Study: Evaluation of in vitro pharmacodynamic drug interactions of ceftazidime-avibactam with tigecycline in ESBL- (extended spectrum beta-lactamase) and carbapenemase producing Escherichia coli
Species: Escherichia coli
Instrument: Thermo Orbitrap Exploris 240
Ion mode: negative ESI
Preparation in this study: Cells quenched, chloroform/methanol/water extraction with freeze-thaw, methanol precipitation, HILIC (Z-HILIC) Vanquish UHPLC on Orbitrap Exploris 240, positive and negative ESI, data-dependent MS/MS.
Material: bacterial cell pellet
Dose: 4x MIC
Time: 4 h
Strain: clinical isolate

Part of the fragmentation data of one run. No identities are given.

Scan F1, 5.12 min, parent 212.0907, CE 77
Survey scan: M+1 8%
ions <- data.frame(mz_values = c(130.0875, 59.9551, 62.0009, 83.2441),
  intensity_values = c(10000, 583, 583, 567))

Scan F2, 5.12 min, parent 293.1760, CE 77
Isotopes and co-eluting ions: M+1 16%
ions <- data.frame(mz_values = c(221.1550, 236.1052, 220.1471, 192.1163, 193.1612, 71.0139, 293.1774, 274.8839, 160.1626),
  intensity_values = c(10000, 4805, 4739, 1070, 482, 454, 450, 295, 282))

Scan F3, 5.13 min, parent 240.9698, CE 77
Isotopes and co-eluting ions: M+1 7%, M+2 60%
ions <- data.frame(mz_values = c(59.0140, 73.8515, 79.7987, 85.4223, 123.3238),
  intensity_values = c(10000, 1411, 1208, 1108, 1097))

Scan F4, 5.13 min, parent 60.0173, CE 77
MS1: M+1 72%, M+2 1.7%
ions <- data.frame(mz_values = c(60.0173),
  intensity_values = c(10000))

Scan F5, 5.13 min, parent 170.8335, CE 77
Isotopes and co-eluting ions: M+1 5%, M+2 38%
ions <- data.frame(mz_values = c(170.8336, 154.0697, 48.0526, 50.4965, 65.3741, 62.2492, 78.4496, 98.5996),
  intensity_values = c(10000, 2075, 1230, 1195, 1067, 988, 983, 967))

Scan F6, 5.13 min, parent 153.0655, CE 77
ions <- data.frame(mz_values = c(153.0663, 55.4912, 132.5849, 51.0652, 64.4773),
  intensity_values = c(10000, 8438, 8154, 7886, 7583))

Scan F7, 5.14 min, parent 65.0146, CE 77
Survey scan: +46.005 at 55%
ions <- data.frame(mz_values = c(65.0146, 53.9107),
  intensity_values = c(10000, 305))

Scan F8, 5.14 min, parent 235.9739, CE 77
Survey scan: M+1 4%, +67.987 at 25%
ions <- data.frame(mz_values = c(59.0140, 177.0928, 182.1563, 158.9682, 180.0420, 152.9157),
  intensity_values = c(10000, 1440, 1095, 924, 908, 903))

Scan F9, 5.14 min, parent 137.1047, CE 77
ions <- data.frame(mz_values = c(137.1048, 90.0958, 46.0016),
  intensity_values = c(10000, 106, 52))

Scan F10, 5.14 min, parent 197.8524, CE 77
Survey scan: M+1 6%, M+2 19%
ions <- data.frame(mz_values = c(61.9885, 66.5554, 104.9150, 94.1465, 72.9739, 161.3180, 122.2604),
  intensity_values = c(10000, 524, 513, 505, 476, 457, 448))

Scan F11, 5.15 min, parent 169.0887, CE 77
ions <- data.frame(mz_values = c(152.0629, 169.0891, 72.0096, 83.0151),
  intensity_values = c(10000, 5747, 4829, 2631))

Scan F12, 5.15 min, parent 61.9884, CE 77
ions <- data.frame(mz_values = c(61.9885, 45.9935),
  intensity_values = c(10000, 627))

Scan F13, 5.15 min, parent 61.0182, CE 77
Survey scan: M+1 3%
ions <- data.frame(mz_values = c(61.0182),
  intensity_values = c(10000))

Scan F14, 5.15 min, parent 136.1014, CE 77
ions <- data.frame(mz_values = c(136.1012, 62.0227, 107.3960, 61.9884, 46.6175),
  intensity_values = c(10000, 216, 209, 193, 185))

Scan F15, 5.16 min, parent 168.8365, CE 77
ions <- data.frame(mz_values = c(168.8371, 152.0626, 72.0097, 107.7481, 40.8538, 86.5167),
  intensity_values = c(10000, 4741, 1754, 1746, 1741, 1586))

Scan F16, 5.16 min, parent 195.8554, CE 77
ions <- data.frame(mz_values = c(61.9885, 45.9936, 50.7087, 45.8832),
  intensity_values = c(10000, 575, 492, 468))

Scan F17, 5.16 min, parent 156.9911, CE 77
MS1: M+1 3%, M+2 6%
ions <- data.frame(mz_values = c(59.0140, 103.0821, 128.8414),
  intensity_values = c(10000, 1069, 902))

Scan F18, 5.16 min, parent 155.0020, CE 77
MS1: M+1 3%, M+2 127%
ions <- data.frame(mz_values = c(42.8606, 56.8028, 71.9364, 48.2374, 73.8762, 81.1691),
  intensity_values = c(10000, 9528, 9222, 9082, 9003, 8816))

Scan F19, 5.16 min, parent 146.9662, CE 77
ions <- data.frame(mz_values = c(61.9885, 45.9936),
  intensity_values = c(10000, 434))

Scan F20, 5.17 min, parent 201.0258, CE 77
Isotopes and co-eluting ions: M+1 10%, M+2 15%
ions <- data.frame(mz_values = c(59.0139, 157.0363, 201.0251),
  intensity_values = c(10000, 789, 651))

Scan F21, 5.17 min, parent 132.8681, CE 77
ions <- data.frame(mz_values = c(132.8681, 50.6638, 57.9656, 43.6687, 41.6759),
  intensity_values = c(10000, 337, 300, 272, 254))

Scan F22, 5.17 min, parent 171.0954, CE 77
ions <- data.frame(mz_values = c(154.0696, 171.0966, 95.2627, 142.2530, 78.2526, 46.8811, 51.4525, 103.2570, 55.4772),
  intensity_values = c(10000, 5700, 4166, 3745, 3731, 3568, 3513, 3421, 3270))

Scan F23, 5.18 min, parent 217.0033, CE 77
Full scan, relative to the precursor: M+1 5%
ions <- data.frame(mz_values = c(59.0139, 174.9927, 217.0037, 149.2987, 103.7680, 127.4882),
  intensity_values = c(10000, 3511, 1046, 342, 318, 318))

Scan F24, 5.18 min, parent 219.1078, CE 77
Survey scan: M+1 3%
ions <- data.frame(mz_values = c(137.1048, 59.0139, 137.1256, 54.1032, 129.5876, 89.3149, 112.1841, 52.5518, 100.4197),
  intensity_values = c(10000, 560, 323, 272, 265, 253, 241, 240, 226))

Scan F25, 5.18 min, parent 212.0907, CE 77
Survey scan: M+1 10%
ions <- data.frame(mz_values = c(130.0875, 53.8022, 48.8892, 50.9855),
  intensity_values = c(10000, 425, 413, 379))

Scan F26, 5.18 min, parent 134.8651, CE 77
ions <- data.frame(mz_values = c(134.8656, 65.0889, 60.2590, 68.2549),
  intensity_values = c(10000, 248, 241, 208))

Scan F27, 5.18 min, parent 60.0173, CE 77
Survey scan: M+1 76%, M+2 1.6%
ions <- data.frame(mz_values = c(60.0173),
  intensity_values = c(10000))

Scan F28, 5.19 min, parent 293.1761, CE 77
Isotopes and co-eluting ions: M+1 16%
ions <- data.frame(mz_values = c(221.1549, 236.1054, 220.1470, 192.1164, 71.0141, 221.1824),
  intensity_values = c(10000, 5566, 5078, 674, 558, 501))

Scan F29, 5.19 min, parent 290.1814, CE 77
ions <- data.frame(mz_values = c(130.0875, 137.1046, 53.7665, 53.5786),
  intensity_values = c(10000, 9116, 881, 823))

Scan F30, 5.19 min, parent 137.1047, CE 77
ions <- data.frame(mz_values = c(137.1048, 90.0960, 46.0016),
  intensity_values = c(10000, 76, 68))

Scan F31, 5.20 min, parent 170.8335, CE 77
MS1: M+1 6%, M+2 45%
ions <- data.frame(mz_values = c(170.8336, 56.4949, 44.4881, 45.0944, 80.7137, 43.4222),
  intensity_values = c(10000, 864, 818, 768, 746, 704))

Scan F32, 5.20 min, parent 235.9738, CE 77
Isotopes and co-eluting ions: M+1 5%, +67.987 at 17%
ions <- data.frame(mz_values = c(59.0140, 192.1156, 112.8844),
  intensity_values = c(10000, 1554, 1097))

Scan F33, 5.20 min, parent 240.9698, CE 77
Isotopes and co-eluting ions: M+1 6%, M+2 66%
ions <- data.frame(mz_values = c(59.0141, 66.6161, 96.3468, 106.8385),
  intensity_values = c(10000, 1295, 1295, 1141))

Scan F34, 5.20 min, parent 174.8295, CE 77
ions <- data.frame(mz_values = c(174.8294, 127.0248, 43.9880, 41.9766),
  intensity_values = c(10000, 1945, 1929, 1699))

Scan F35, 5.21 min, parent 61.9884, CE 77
ions <- data.frame(mz_values = c(61.9885, 45.9935),
  intensity_values = c(10000, 676))

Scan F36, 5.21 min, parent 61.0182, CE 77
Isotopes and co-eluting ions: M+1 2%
ions <- data.frame(mz_values = c(61.0182, 44.9533),
  intensity_values = c(10000, 54))

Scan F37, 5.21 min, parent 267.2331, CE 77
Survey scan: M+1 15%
ions <- data.frame(mz_values = c(267.2336, 162.1825),
  intensity_values = c(10000, 1261))

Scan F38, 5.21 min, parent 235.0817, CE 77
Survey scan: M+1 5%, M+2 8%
ions <- data.frame(mz_values = c(137.1047, 59.0141, 99.0750),
  intensity_values = c(10000, 5234, 840))

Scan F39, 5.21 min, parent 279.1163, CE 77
ions <- data.frame(mz_values = c(137.1050, 59.0139, 254.2952, 115.0884),
  intensity_values = c(10000, 2595, 1489, 1329))

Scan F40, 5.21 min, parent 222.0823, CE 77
ions <- data.frame(mz_values = c(61.9885, 123.9022, 153.1169, 193.1338),
  intensity_values = c(10000, 3303, 635, 622))

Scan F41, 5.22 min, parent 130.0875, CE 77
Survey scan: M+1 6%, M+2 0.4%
ions <- data.frame(mz_values = c(130.0876, 84.0818),
  intensity_values = c(10000, 75))

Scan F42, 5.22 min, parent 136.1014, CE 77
ions <- data.frame(mz_values = c(136.1012, 58.0478, 56.7254, 104.9719),
  intensity_values = c(10000, 215, 182, 176))

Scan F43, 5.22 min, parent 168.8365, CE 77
ions <- data.frame(mz_values = c(168.8367, 81.7424, 152.0621, 105.2912),
  intensity_values = c(10000, 1152, 1142, 950))

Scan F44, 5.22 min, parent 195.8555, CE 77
ions <- data.frame(mz_values = c(61.9885, 78.7041, 48.3325, 57.8109, 91.0546, 58.6121, 46.6642),
  intensity_values = c(10000, 457, 450, 443, 436, 426, 423))

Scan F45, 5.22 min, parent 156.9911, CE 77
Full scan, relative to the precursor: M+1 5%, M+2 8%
ions <- data.frame(mz_values = c(59.0140, 112.4243, 52.9921, 149.2502, 65.6448, 95.6100, 151.2476),
  intensity_values = c(10000, 1129, 944, 927, 887, 871, 847))

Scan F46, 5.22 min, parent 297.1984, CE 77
ions <- data.frame(mz_values = c(137.1049, 179.1553, 104.0561, 65.0529),
  intensity_values = c(10000, 633, 528, 523))

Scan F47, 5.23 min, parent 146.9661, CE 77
ions <- data.frame(mz_values = c(61.9885, 45.9936),
  intensity_values = c(10000, 349))

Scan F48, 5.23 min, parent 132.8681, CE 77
ions <- data.frame(mz_values = c(132.8681, 70.6161, 51.7245, 58.4049, 46.6799, 90.1715, 43.1637),
  intensity_values = c(10000, 279, 241, 238, 238, 234, 232))

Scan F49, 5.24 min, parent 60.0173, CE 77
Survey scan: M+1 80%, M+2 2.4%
ions <- data.frame(mz_values = c(60.0173),
  intensity_values = c(10000))

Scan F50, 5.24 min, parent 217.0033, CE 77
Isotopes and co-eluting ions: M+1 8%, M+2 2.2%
ions <- data.frame(mz_values = c(59.0140, 174.9926, 217.0037, 214.0488),
  intensity_values = c(10000, 2485, 591, 279))

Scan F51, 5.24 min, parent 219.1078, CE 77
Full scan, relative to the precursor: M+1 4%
ions <- data.frame(mz_values = c(137.1047, 59.0139, 150.8127, 143.0151),
  intensity_values = c(10000, 612, 281, 247))

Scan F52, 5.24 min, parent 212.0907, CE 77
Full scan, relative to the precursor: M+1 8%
ions <- data.frame(mz_values = c(130.0876, 61.9886, 171.3412, 68.4548, 62.7295),
  intensity_values = c(10000, 546, 331, 302, 302))

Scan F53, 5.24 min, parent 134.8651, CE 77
ions <- data.frame(mz_values = c(134.8656, 91.2679, 75.1225, 41.7331, 41.5187),
  intensity_values = c(10000, 340, 275, 255, 246))

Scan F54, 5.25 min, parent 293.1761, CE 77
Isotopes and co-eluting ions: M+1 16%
ions <- data.frame(mz_values = c(221.1551, 236.1057, 220.1470, 192.1158, 71.0140, 193.1590, 236.0753, 80.0743, 218.0962),
  intensity_values = c(10000, 6221, 4800, 577, 544, 334, 309, 240, 235))

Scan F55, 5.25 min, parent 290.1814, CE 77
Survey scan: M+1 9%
ions <- data.frame(mz_values = c(137.1047, 130.0876, 225.0599, 91.8937),
  intensity_values = c(10000, 9272, 962, 851))

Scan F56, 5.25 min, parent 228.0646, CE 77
ions <- data.frame(mz_values = c(130.0875, 62.7769, 81.9360, 63.1255, 50.8391),
  intensity_values = c(10000, 1407, 1403, 1328, 1161))

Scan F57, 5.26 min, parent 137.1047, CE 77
ions <- data.frame(mz_values = c(137.1048, 90.0960, 46.0016),
  intensity_values = c(10000, 102, 75))

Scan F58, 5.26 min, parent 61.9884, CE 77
ions <- data.frame(mz_values = c(61.9885, 45.9936),
  intensity_values = c(10000, 753))

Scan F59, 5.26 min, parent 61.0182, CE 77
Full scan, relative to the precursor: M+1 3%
ions <- data.frame(mz_values = c(61.0182),
  intensity_values = c(10000))

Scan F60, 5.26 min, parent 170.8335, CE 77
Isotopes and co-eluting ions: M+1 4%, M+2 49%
ions <- data.frame(mz_values = c(170.8335, 89.7268, 54.6051, 154.0701, 42.2589, 43.1696, 107.3332, 77.1795),
  intensity_values = c(10000, 959, 952, 938, 914, 898, 881, 848))

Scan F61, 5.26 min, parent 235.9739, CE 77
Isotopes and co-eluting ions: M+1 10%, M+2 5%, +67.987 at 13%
ions <- data.frame(mz_values = c(59.0139, 192.1163, 177.0936, 188.9820),
  intensity_values = c(10000, 1898, 1328, 930))

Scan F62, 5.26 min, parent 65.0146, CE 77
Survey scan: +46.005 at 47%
ions <- data.frame(mz_values = c(65.0147, 58.9302),
  intensity_values = c(10000, 550))

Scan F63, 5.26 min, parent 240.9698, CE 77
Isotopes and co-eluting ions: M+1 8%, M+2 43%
ions <- data.frame(mz_values = c(59.0139, 112.0638, 184.0300, 53.9511),
  intensity_values = c(10000, 999, 953, 915))

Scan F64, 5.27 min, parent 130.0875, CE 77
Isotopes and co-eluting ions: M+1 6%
ions <- data.frame(mz_values = c(130.0876, 84.0820),
  intensity_values = c(10000, 86))

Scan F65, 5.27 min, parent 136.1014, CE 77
ions <- data.frame(mz_values = c(136.1012, 88.1344, 59.8237, 41.6362, 42.2917),
  intensity_values = c(10000, 262, 259, 222, 211))

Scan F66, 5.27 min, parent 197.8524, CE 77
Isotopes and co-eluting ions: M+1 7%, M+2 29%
ions <- data.frame(mz_values = c(61.9885, 130.0883, 154.8491, 117.8457, 173.2076, 115.1397),
  intensity_values = c(10000, 424, 397, 324, 290, 282))

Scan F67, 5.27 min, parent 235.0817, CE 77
ions <- data.frame(mz_values = c(137.1047, 59.0139, 53.9572, 53.9615),
  intensity_values = c(10000, 5874, 1049, 981))

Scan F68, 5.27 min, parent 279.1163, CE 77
ions <- data.frame(mz_values = c(137.1045, 279.1160, 71.6106, 244.5123, 55.3688, 156.6390, 53.9896),
  intensity_values = c(10000, 2065, 1197, 1086, 1073, 1069, 991))

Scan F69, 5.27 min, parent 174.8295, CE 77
ions <- data.frame(mz_values = c(174.8289, 43.7771, 49.7598, 89.5980, 52.5706, 83.1772, 126.2434, 59.7621, 80.6912),
  intensity_values = c(10000, 2852, 2537, 2499, 2410, 2390, 2363, 2360, 2241))

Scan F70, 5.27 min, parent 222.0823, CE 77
ions <- data.frame(mz_values = c(61.9885, 123.9026, 111.1918, 108.7584, 53.3608, 93.8280, 71.3834, 51.5313),
  intensity_values = c(10000, 2715, 785, 773, 684, 677, 592, 584))

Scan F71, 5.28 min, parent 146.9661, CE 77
ions <- data.frame(mz_values = c(61.9885, 45.9936),
  intensity_values = c(10000, 313))

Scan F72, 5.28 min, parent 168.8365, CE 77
ions <- data.frame(mz_values = c(168.8364, 82.3905, 68.9119, 46.6042, 47.3038, 90.3897),
  intensity_values = c(10000, 1263, 1243, 1161, 1100, 1099))

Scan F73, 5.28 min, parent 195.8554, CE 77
ions <- data.frame(mz_values = c(61.9885, 95.3878, 109.3665),
  intensity_values = c(10000, 422, 406))

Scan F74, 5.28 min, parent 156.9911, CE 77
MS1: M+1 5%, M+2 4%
ions <- data.frame(mz_values = c(59.0140, 56.3101, 74.7871, 117.2730),
  intensity_values = c(10000, 969, 943, 892))
